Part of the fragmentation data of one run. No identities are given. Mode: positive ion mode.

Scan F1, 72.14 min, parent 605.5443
135.035 7
137.051 7
149.039 7
151.045 5
165.067 6
247.165 21
249.198 7
265.194 100
266.173 6
267.221 32
321.227 20
341.289 21
531.569 13
549.606 5

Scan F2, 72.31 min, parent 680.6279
369.288 4
383.345 100
662.468 19
663.400 16

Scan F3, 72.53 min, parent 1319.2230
495.314 8
680.765 10
689.578 9
708.564 22
714.514 8
730.751 12
736.645 4
739.238 11
811.140 12
883.546 13
904.091 10
935.524 8
954.832 13
957.898 4
1064.332 15
1121.960 6
1246.266 13
1259.345 17
1283.205 17
1292.161 6
1301.079 100

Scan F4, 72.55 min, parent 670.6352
303.120 7
319.051 7
322.827 8
369.279 20
370.331 54
371.417 61
383.469 10
425.485 9
476.320 10
482.531 6
483.352 9
493.593 8
496.448 7
538.468 8
551.445 8
559.640 13
560.264 9
578.288 8
608.752 7
612.376 9
617.528 13
624.942 7
634.449 14
635.517 27
637.490 7
652.533 100
653.553 59
655.104 7

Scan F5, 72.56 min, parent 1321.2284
599.454 12
625.330 11
758.430 9
761.606 9
837.822 22
878.910 12
897.001 10
1014.004 15
1021.432 10
1034.071 15
1064.995 15
1067.455 17
1076.362 12
1097.135 14
1104.857 9
1107.413 14
1129.276 12
1180.232 14
1199.881 9
1243.118 9
1249.238 10
1261.277 15
1276.563 10
1283.225 11
1285.054 19
1302.225 26
1303.269 100
1304.201 23

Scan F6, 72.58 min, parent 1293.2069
509.492 15
705.648 9
733.802 21
859.604 13
1039.829 20
1163.079 8
1216.958 14
1230.294 15
1233.302 23
1274.936 100
1276.408 84

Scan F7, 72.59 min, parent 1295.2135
605.608 49
773.602 19
867.767 69
881.637 56
1007.704 24
1012.695 30
1040.902 100
1042.750 58
1053.504 34
1059.558 34
1083.098 33
1150.321 31
1197.204 35
1224.983 31
1252.326 66
1263.312 16
1265.684 14
1276.114 22
1277.177 89

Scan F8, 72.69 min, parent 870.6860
183.999 100
549.519 5
573.555 16
575.534 10
597.489 13
599.571 12
835.677 5
852.755 5
853.745 48

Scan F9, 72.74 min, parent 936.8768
550.559 7
551.497 7
577.520 13
578.539 43
579.521 38
580.484 4
605.598 18
606.595 52
607.582 56
608.550 10
609.595 9
633.576 18
634.627 65
635.601 100
636.594 68
637.575 72
661.596 13
662.622 51
663.607 68
664.491 4
919.852 23

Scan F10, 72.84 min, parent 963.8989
575.576 10
576.513 42
577.499 37
578.490 41
579.678 22
580.532 14
603.597 8
604.551 24
605.539 52
606.623 37
607.659 9
633.621 11
634.647 15
660.624 18
661.604 37
662.606 69
663.626 82
664.652 100
665.658 62
666.692 61
688.625 21
689.643 69
690.626 70
691.606 11
692.655 7
928.777 8
945.893 7
946.849 49

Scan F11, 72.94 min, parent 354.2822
103.042 100
175.082 65
337.242 29

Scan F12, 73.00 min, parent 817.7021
184.020 100
184.957 16
186.074 4
799.003 5
799.763 28

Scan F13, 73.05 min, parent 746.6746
184.044 90
362.193 6
364.311 8
369.319 64
577.331 5
603.636 4
605.567 100
672.646 6
686.770 6
703.485 12
728.553 50
729.624 38

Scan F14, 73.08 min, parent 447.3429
99.097 14
141.056 80
148.993 5
289.062 100
307.125 31

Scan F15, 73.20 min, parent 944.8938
575.630 15
599.543 77
601.600 16
603.555 10
614.690 13
617.668 9
619.285 14
623.588 23
625.617 14
629.600 16
630.529 9
643.664 21
644.636 16
645.582 42
647.654 45
661.707 10
671.667 22
687.885 10
688.597 12
759.624 12
761.663 11
833.634 17
882.901 9
885.102 10
885.793 37
909.606 19
926.766 90
927.785 100

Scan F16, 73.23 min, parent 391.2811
113.083 32
148.930 100
166.949 21
261.017 24
279.086 92
373.195 19
374.229 6

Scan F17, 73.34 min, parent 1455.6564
591.721 37
771.847 10
833.975 5
850.806 10
867.041 12
1087.563 8
1104.987 6
1246.353 17
1397.101 10
1426.387 15
1438.575 100

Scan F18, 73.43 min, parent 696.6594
369.339 100
381.358 4
535.403 4
572.396 4
573.644 5
577.544 4
620.604 4
633.430 5
636.680 6
638.433 12
640.324 5
642.488 5
648.324 11
653.452 4
660.595 5
661.615 7
662.602 5
678.490 62
679.427 43

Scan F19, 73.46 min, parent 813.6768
183.965 100
795.650 31

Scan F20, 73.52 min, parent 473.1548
103.075 6
116.967 19
195.035 100
237.082 36
361.154 9
417.217 19

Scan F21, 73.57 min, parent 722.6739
119.934 6
184.072 100
184.181 7
185.076 14
186.074 8
288.948 6
339.009 5
502.423 6
643.858 7
705.334 7

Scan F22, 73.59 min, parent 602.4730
142.182 6
156.093 31
163.122 9
246.196 6
249.292 6
263.292 7
264.175 7
265.264 35
266.186 15
320.293 16
339.304 9
340.345 11
510.489 8
525.337 6
526.347 9
527.447 5
528.515 23
529.541 6
542.433 5
544.409 6
545.590 8
546.537 16
557.396 6
566.513 16
572.091 8
584.387 100
585.329 37
586.218 7

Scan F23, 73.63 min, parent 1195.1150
327.291 5
343.144 5
367.304 7
395.702 5
409.464 4
483.546 4
545.579 6
557.628 8
559.621 6
737.874 5
778.750 4
985.795 7
1096.111 11
1158.504 4
1177.356 21
1178.147 100
1179.127 5

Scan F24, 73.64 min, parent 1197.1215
312.297 4
326.329 4
341.391 4
342.320 4
490.559 4
516.470 4
560.501 4
655.738 5
688.785 6
755.569 6
1001.970 4
1070.068 7
1122.994 6
1161.071 4
1179.149 24
1180.200 100

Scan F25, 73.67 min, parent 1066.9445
597.567 8
653.620 7
691.709 6
717.805 6
719.793 6
745.789 11
765.731 12
767.707 6
769.847 10
771.820 9
1031.559 7
1048.932 24
1049.901 100

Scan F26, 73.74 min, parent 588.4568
142.069 32
156.096 10
211.199 6
285.063 6
310.982 8
316.338 6
432.265 5
453.396 6
458.340 5
479.370 5
489.451 8
495.375 8
512.318 8
513.413 6
525.526 7
528.477 15
529.297 10
530.437 17
531.239 9
546.460 9
552.314 9
553.303 14
554.368 7
556.240 6
560.131 8
570.456 100
571.359 40
578.887 5

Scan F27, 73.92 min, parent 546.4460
142.137 5
156.132 14
210.239 7
359.235 6
411.261 5
419.305 5
428.121 4
444.443 5
447.277 91
452.459 4
453.385 6
470.432 8
472.472 5
475.489 6
486.401 15
488.356 6
510.519 14
511.557 12
512.899 5
518.440 6
527.782 13
528.464 100
529.372 80
530.347 6

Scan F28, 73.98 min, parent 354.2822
103.062 100
175.069 63
336.272 11
337.198 29

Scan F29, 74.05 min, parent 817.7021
184.012 100
185.011 10
798.915 5
799.724 25
800.598 4

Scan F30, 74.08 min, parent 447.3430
85.087 18
99.081 16
141.076 69
148.967 6
289.039 100
307.112 31

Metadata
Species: Mus musculus
Method: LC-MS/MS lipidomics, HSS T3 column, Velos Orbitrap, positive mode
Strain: C57BL/6J
Material: lung
Dataset: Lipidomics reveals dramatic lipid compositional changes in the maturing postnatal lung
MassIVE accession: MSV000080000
